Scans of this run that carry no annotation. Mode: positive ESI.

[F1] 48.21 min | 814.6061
805.9458/38
797.4581/23
796.6534/52
756.8279/13
755.5131/100
754.5590/35
716.5297/45
704.5880/24
703.5884/20
691.5968/13
631.5433/87
628.4596/12
544.3278/16
184.0219/49

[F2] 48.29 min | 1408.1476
888.6945/39
887.6945/75
886.6960/38
718.6125/5
705.6152/42
704.6321/100
703.6764/71
686.7538/3
685.6274/2

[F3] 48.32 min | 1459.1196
1399.9993/3
940.5450/4
939.6261/100
938.7959/15
937.7665/3
841.3882/2
770.6238/10
756.5542/84
754.6858/5
717.7689/9
703.5931/64

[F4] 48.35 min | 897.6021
890.7201/30
888.8079/33
879.7710/22
861.3488/29
851.5757/68
836.8621/36
824.9717/21
799.6403/43
637.6490/100
623.6768/28
614.6179/33
503.7714/36
312.1407/36
285.1098/27

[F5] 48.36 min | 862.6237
845.9104/6
844.6838/100
806.1943/3
804.5883/3
803.6952/6
717.7124/3
700.6689/3
682.6069/4
677.6531/16
602.6912/4
538.5909/9
520.5702/34

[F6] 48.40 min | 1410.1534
186.0774/12
185.0765/24
184.0729/100
124.9998/5

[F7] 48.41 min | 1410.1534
1351.0039/3
890.6864/33
889.7012/70
888.7072/54
887.7214/41
886.6831/8
719.7695/4
718.5718/6
707.6516/26
706.6084/78
705.6060/100
704.6667/81
703.6639/30
687.7196/5

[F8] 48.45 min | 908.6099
849.4511/9
805.4045/6
707.4576/23
695.4496/9
487.2438/5
407.0453/9
390.0350/16
389.0332/88
388.0320/38
330.9597/18
329.9596/100
328.9579/43
264.2691/7
184.0728/41

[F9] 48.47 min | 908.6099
899.9943/4
891.7277/3
890.6438/7
850.5173/18
849.4746/100
848.5023/5
847.7095/3
725.5044/12
652.8719/3
390.1644/4
389.0923/31
388.0403/12
329.9977/8
329.0064/3

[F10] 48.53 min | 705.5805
186.0771/12
185.0765/27
184.0728/100
124.9995/2

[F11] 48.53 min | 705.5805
687.6267/21
186.0198/14
185.0199/35
184.0379/100

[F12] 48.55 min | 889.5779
872.5677/26
871.6478/26
853.7505/13
828.5609/10
802.7037/10
767.6281/10
657.1289/13
633.1702/11
629.5704/100
623.2316/11
583.2444/8
454.1692/9
385.3552/10
341.2778/18

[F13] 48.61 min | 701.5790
686.4016/59
657.5708/55
621.2966/17
550.8492/16
529.1736/38
521.5208/100
238.2697/22
175.9433/22

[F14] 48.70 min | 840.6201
823.7844/39
781.6088/86
780.5754/51
766.4819/22
737.5341/16
707.4513/17
682.1440/18
668.5967/19
655.6097/50
633.5753/19
611.5116/28
459.3319/17
208.0379/21
183.9596/100

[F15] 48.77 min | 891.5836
873.5912/52
843.7832/30
832.6068/27
804.0067/32
793.8156/15
770.4998/28
632.3257/15
631.6748/100
630.5673/22
585.3322/18
503.6071/18
401.3264/15
343.1653/14
306.1946/16

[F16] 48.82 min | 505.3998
489.2471/63
487.4590/100
484.1767/13
473.5248/33
446.2393/16
445.4517/19
432.1477/54
417.4418/22
403.4717/49
223.0321/28
132.0902/25
121.0854/15

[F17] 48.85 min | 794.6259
789.8688/33
777.5858/74
776.4240/90
735.4407/90
696.6865/36
614.9940/12
519.3861/12
511.3342/49
184.1408/100

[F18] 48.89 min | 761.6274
185.0764/12
184.0728/100

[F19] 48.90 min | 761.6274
744.5835/19
743.5039/19
703.6543/29
702.4688/4
664.5339/7
663.5427/17
620.6164/7
590.5649/13
576.6113/32
509.4185/6
508.3802/4
505.1298/9
185.0672/13
183.9923/100

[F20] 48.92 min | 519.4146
504.1794/56
502.5961/48
501.4097/41
464.6637/45
445.4547/51
294.8716/29
285.1435/38
264.2935/100
225.0061/14
217.1137/43
193.1815/50
178.1439/9
134.9853/17
116.8713/14

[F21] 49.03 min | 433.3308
322.9154/3
320.9201/3
210.9498/25
208.9528/18
149.0231/5
98.9842/100

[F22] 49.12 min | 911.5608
669.5837/4
652.2677/2
651.5588/100
629.6031/18
282.9860/40

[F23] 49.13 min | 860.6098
675.5220/5
653.5432/3
283.0179/4
267.9478/2
262.0480/4
207.9974/28
186.0772/4
185.0763/15
184.0726/100
120.9662/4

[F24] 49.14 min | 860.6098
860.5970/100
842.6843/43
801.6705/8
773.6372/12
771.7421/11
762.6202/18
759.6475/12
675.6163/40
661.5558/8
653.6619/10
622.3564/10
262.0629/10
207.9743/10
183.9729/7

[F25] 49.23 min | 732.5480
186.0671/3
185.0049/16
184.0092/100

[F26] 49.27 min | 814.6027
805.4628/16
796.6293/100
768.6085/18
755.5581/95
752.7927/26
677.4556/14
655.6921/29
631.4328/30
620.0031/17
615.5166/17
524.2823/12
520.7739/16
427.2807/17
184.0925/72

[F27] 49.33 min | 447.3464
307.1573/27
289.0746/100
148.9839/5
141.0811/51
99.0923/6
85.0987/10

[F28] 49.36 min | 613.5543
595.5110/8
557.3076/35
423.4304/10
381.3440/17
343.3688/9
327.3521/12
309.3512/32
287.2023/24
271.2581/14
269.1682/100
253.2348/14
203.1102/33
171.0718/11
157.0677/8

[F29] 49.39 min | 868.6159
685.4255/11
603.5160/4
544.9874/3
426.4544/3
401.7413/3
399.1674/3
353.0485/3
314.9026/3
267.2132/3
236.1731/3
207.9974/17
184.0729/100
146.9814/4
114.0814/3

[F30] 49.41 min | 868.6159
850.5524/51
810.5616/20
809.5822/62
808.5658/21
781.5494/56
770.6926/30
728.7711/20
727.3887/22
725.3810/23
685.5660/100
683.1107/23
611.8098/20
566.4507/23
184.0933/34

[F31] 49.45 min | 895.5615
653.5967/15
635.5494/80
613.6111/100
429.3906/2
282.9534/37

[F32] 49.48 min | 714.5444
707.8447/2
706.2981/4
697.7632/4
655.5304/13
654.6011/20
616.5675/5
606.3016/2
573.5305/29
509.6037/3
502.3061/5
477.5186/3
443.4696/5
221.9370/3
184.0308/100

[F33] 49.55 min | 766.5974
766.5984/29
749.5991/7
748.6473/5
728.6019/2
709.3817/2
708.5898/21
707.4711/100
668.4685/44
625.5497/70
624.5292/8
623.5970/4
584.3815/2
583.5651/23
183.9746/12

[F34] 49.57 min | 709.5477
187.0811/4
186.0773/29
185.0765/38
184.0729/100
124.9996/6

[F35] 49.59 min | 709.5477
709.5387/19
692.5012/4
691.5364/7
186.9989/4
186.0000/38
184.9874/48
184.0322/100

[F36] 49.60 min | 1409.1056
889.6218/100
887.7264/3
720.6512/7
717.6648/3
706.5322/66
703.6200/57
685.7368/2

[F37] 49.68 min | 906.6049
888.8115/100
862.9011/23
848.6478/38
847.7341/53
846.7339/42
817.8134/17
786.7432/13
767.9767/14
700.8898/12
664.5226/17
646.5686/25
626.3911/12
486.3217/13
354.9444/22

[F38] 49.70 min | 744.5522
726.4722/6
716.6243/2
700.0422/3
686.2167/6
685.3954/78
683.3740/2
682.6694/3
645.6116/2
621.4241/3
560.6909/2
482.5128/3
463.3391/4
461.3359/11
183.9741/100

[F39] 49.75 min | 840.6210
831.7719/24
822.5664/100
811.0182/24
799.6345/16
797.6400/17
781.6062/48
753.6128/16
709.6373/21
698.3381/24
670.9185/14
655.6365/71
654.7373/19
617.4656/17
184.1453/64

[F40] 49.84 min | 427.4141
409.3697/12
353.3680/5
335.3665/13
315.1744/12
287.2075/24
269.0849/100
239.2894/6
237.2605/5
167.2074/5
139.0822/5
129.0578/15
125.0870/9
111.1328/10
97.1136/5

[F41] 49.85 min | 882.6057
865.7828/34
864.6147/100
838.8118/12
837.0522/15
824.8123/13
795.4945/20
708.5282/25
694.4333/29
668.7721/19
611.7128/11
603.6351/11
543.4088/17
538.6075/36
269.3314/9

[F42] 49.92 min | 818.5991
809.2159/69
802.7936/23
791.2878/23
736.4878/24
731.6311/57
688.6761/21
664.6952/19
635.5677/100
631.7084/21
584.2870/38
561.5150/80
524.6691/33
258.1403/19
205.8066/50

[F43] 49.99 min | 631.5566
613.6462/2
397.4382/2
347.3513/3
343.3012/63
342.2917/100
341.2872/49
293.3392/2
273.2086/3
272.2207/7
271.2517/4

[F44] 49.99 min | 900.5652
733.6339/5
640.5313/9
618.5544/13
412.4601/4
360.3169/4
304.3153/4
284.0226/19
283.0182/100
184.0729/70

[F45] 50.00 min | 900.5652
882.6592/51
881.6875/12
872.2689/12
861.1473/9
817.7059/9
802.6036/9
715.5065/20
640.6110/100
639.5949/35
618.8451/34
616.2478/10
599.5357/10
283.0064/77
271.2105/13

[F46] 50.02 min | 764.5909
666.4586/39
623.5012/15
339.2893/10
337.2726/4
325.1573/2
283.2628/3
227.2000/2
184.0728/100
124.9999/2
121.1014/2
119.0849/2
109.1009/3
95.0855/4

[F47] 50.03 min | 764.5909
746.7200/2
706.6207/90
666.5262/38
624.2212/3
623.5727/100
579.6054/8
184.0657/7

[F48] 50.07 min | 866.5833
849.0840/100
775.0463/32
768.6118/90
765.4369/67
752.6267/53
726.4668/45
708.8827/39
616.2167/36
605.3905/88
548.6221/38
542.5573/84
510.1982/38
506.3648/43
207.9372/76

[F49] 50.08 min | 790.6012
774.0950/12
773.3785/22
772.6202/100
731.5438/38
710.6626/15
692.4454/56
605.5186/72
603.6854/15
572.9678/11
534.1828/15
491.4194/18
363.1739/11
360.3245/16
184.0639/76

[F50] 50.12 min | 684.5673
666.5999/2
522.5392/29
521.5098/16
520.5908/6
506.5282/16
505.4886/8
504.5217/100
503.5468/47
502.4914/22
429.0349/10
341.0450/3
266.2472/17
265.2169/47
264.2082/39

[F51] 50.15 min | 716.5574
698.7391/3
697.6592/3
554.5089/4
553.4373/5
184.9560/3
183.9992/100

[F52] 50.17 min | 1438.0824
1379.1829/6
916.8369/3
915.6748/10
889.5533/7
746.6172/13
733.5479/6
732.5922/100
720.5836/13
706.6175/91
705.9935/6

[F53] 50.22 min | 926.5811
909.4557/12
908.5491/28
867.6289/16
773.4307/9
754.7565/9
732.7394/88
667.6472/16
666.5271/100
644.4399/12
643.4683/12
603.6206/10
414.9082/9
383.2397/9
283.0859/11

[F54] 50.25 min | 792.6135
775.6477/2
774.6052/12
754.7188/3
734.6477/15
733.4490/100
694.6049/8
651.5800/20
612.7081/3
609.4846/16
607.5868/18
606.6042/4
605.5111/7
522.4569/2
183.9618/29

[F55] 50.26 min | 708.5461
186.0773/12
185.0766/26
184.0729/100

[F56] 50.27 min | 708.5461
690.6483/3
185.9881/15
184.9755/31
183.9951/100

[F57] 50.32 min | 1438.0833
917.6567/17
916.6709/21
915.6943/10
747.6375/13
746.6150/9
734.6083/38
733.6010/100
732.6060/72
721.6331/12
720.6267/10
708.5644/22
707.5988/78
706.6425/72
705.7401/9

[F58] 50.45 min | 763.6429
665.4543/100
578.5209/10
343.1688/3
325.1579/9
185.0761/4
184.0728/37

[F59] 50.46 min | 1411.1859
890.6841/2
889.6896/66
888.7152/38
732.6627/2
720.7070/5
719.6378/4
706.6424/80
705.6726/100

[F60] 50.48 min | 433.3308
322.9156/3
320.9185/3
212.9463/3
210.9497/25
208.9526/17
149.0227/3
98.9841/100

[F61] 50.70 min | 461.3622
455.1685/23
443.1488/100
347.1719/20
273.8207/13
264.2802/14
195.7810/13

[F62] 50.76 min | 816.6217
798.5870/46
757.6177/100
727.9207/13
718.4272/11
704.4537/15
692.6106/8
643.3762/11
633.6048/27
603.4989/14
532.4437/8
518.4908/10
464.4322/10
457.4319/7
184.0535/73

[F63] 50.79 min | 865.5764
847.3276/77
833.6406/31
809.2007/83
806.5083/58
805.7345/82
781.1671/70
754.7749/47
735.8088/47
680.6617/52
678.6519/34
608.9532/100
581.2004/33
517.5399/52
332.1132/34

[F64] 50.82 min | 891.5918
874.0696/100
873.3835/78
851.4872/83
833.5460/57
832.7346/58
831.6636/82
828.5558/64
815.5833/68
782.6598/68
632.1104/85
615.3824/61
504.4349/93
368.8789/55
283.0365/73

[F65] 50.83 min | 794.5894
776.6606/3
753.0271/4
751.6835/4
736.5892/5
735.4402/25
680.4727/5
614.6646/4
612.3168/17
611.5223/100
538.2794/7
522.6307/3
482.2709/3
479.2357/4
184.0477/23

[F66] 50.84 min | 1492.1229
1432.1375/7
942.6698/6
916.6597/5
915.6315/5
773.6456/16
772.6073/11
760.6229/23
759.6182/100
758.6198/74
747.6617/13
746.6470/11
734.5851/16
733.6172/86
732.6019/76

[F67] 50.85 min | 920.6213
905.0189/19
903.7924/29
902.9050/100
901.9810/41
862.0037/31
802.4285/23
762.5081/32
754.7678/23
751.6152/25
737.7040/26
736.5551/18
725.4960/22
651.0924/26
349.2377/25

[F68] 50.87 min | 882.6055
864.7308/56
823.8031/64
822.5818/100
805.6022/27
795.6826/100
758.1968/33
627.6890/27
601.5916/26
600.3473/82
504.4031/26
478.3892/35
477.3321/25
476.2611/25
306.9724/26

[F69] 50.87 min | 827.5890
767.5081/11
708.4293/15
686.4429/5
527.2580/51
526.2580/6
478.3191/6
468.1715/6
425.0562/6
305.9801/63
305.0107/8
223.9686/5
185.0761/14
184.0728/100
104.1067/15

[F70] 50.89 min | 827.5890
809.6379/26
797.2917/17
791.8621/15
771.5397/22
767.5603/100
740.5117/11
691.5300/10
644.7684/18
625.5200/9
528.0731/9
527.3059/35
496.4690/10
478.2752/13
306.0560/36

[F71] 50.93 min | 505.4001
489.2303/34
473.0645/15
446.3527/31
445.2469/51
443.2077/18
433.9790/40
322.8017/21
308.1418/44
280.9933/100

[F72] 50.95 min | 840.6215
823.6071/42
822.5453/100
792.7576/39
782.6207/23
781.5427/60
755.6501/35
742.4208/32
697.2087/28
669.4614/40
668.5511/48
655.5868/62
504.5255/27
476.3360/38
283.1658/25

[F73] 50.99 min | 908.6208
908.6283/100
891.7003/44
873.4009/48
850.1245/62
848.7666/78
796.8807/35
725.6274/25
723.8101/56
652.3484/37
594.2803/34
591.4801/25
526.1807/24
464.1747/27
355.2169/30

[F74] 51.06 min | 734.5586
482.4326/2
186.0297/12
185.0379/27
184.0269/100

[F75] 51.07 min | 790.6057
773.7825/3
772.6921/5
731.6172/5
692.4904/10
650.5815/4
649.5377/100
605.5726/30
524.4237/7
184.0573/53

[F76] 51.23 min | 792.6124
774.6699/4
733.5177/12
694.6423/2
651.5591/47
650.6901/7
649.5862/2
609.5317/3
607.3927/3
183.9900/100

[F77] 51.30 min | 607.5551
589.5150/8
533.5587/18
343.4117/76
342.3644/100
323.3545/8
322.3119/19
269.3188/10
268.2595/22
267.3315/36
266.1909/24
265.2986/31
249.2873/9
248.2886/14
247.2981/13

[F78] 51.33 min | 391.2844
382.2898/27
374.3491/47
373.3654/25
362.2219/9
330.0535/36
309.2729/37
282.0411/37
279.2176/56
265.1098/29
261.2363/28
251.0034/28
207.1005/7
167.0105/20
149.0145/100

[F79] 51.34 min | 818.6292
800.7347/74
780.6149/28
760.8026/35
759.7025/80
759.0719/23
720.4717/11
677.6677/13
636.4808/12
635.5173/24
633.6658/80
605.6375/29
518.4103/23
185.0911/22
184.0328/100

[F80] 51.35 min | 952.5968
935.8278/18
934.6543/72
923.4757/14
916.6934/29
911.1903/16
894.4653/19
892.5043/20
822.6293/15
811.7189/16
758.4659/29
692.6849/100
667.4451/27
378.1063/18
353.2136/12

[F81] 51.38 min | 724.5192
708.5405/34
706.7036/90
695.1184/47
694.4777/46
666.5548/25
665.5155/100
626.7642/26
601.6626/65
600.5493/71
552.7257/25
366.1596/33
365.1998/73
364.3348/29
361.2444/41

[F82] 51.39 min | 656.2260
639.5864/4
638.6062/5
607.2233/30
371.2311/6
370.3683/30
369.3368/100
367.3204/3
297.3214/4
287.1965/3
269.2403/9
237.0320/5
203.1172/4
201.1499/3
199.0632/4

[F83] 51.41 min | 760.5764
186.0647/11
185.0054/28
184.0003/100

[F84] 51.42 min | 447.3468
429.4895/2
307.2293/29
289.1018/100
287.8436/3
149.0594/4
141.0811/60

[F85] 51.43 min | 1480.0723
1420.1497/10
773.7182/12
772.7746/15
760.6354/23
759.5873/85
758.5979/100
747.6691/13
746.6656/10
735.5961/12
734.6021/16
733.6416/10
722.5305/14
721.5812/87
720.5597/66

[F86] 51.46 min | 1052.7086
1035.7305/65
1034.9716/100
993.5295/93
918.4561/60
901.9109/41
858.5985/32
795.6290/30
786.7317/26
768.4629/53
652.7719/60
504.3565/79
418.9636/27
390.1010/31
295.1689/55

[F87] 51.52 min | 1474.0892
1424.9005/3
1415.1283/6
941.7957/7
772.6144/11
767.6376/8
760.7421/7
759.5873/10
758.5952/73
742.6981/10
740.9466/4
732.5299/9
730.7112/9
716.4669/100
714.5710/6

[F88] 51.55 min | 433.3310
320.9195/3
212.9459/3
210.9497/23
208.9527/18
149.0231/4
98.9842/100

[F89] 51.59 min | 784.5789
766.5172/3
726.7358/2
725.6301/47
724.5221/7
628.8473/3
601.6298/3
599.7073/2
283.3214/7
186.0787/3
185.0291/12
184.0185/100

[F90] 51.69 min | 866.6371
850.7389/17
850.0555/61
825.2579/17
821.8378/34
808.6077/35
782.5284/23
776.8750/41
684.6814/100
585.5786/59
561.4309/25
532.1852/16
529.0258/23
499.7258/13
492.4221/56

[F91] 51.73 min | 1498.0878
1439.2729/10
941.8353/4
915.7115/5
792.6993/6
782.6733/22
781.6769/25
780.6661/28
772.6780/9
766.6241/59
758.6385/100
754.6582/7
740.6183/59
739.8276/6
732.6641/26

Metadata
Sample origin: Homo sapiens
Acquired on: LTQ Orbitrap Velos
Preparation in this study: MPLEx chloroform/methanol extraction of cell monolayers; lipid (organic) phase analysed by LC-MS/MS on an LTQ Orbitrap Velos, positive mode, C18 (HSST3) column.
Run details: material: cultured lung cells, lipid extract; time: 36 h; treatment: pandemic H1N1 influenza virus (Cal04); extract: MPLEx chloroform/methanol, organic phase (lipids); strain: Calu-3; method: lipidomics LC-MS/MS, positive mode, C18 column, LTQ Orbitrap Velos
Study: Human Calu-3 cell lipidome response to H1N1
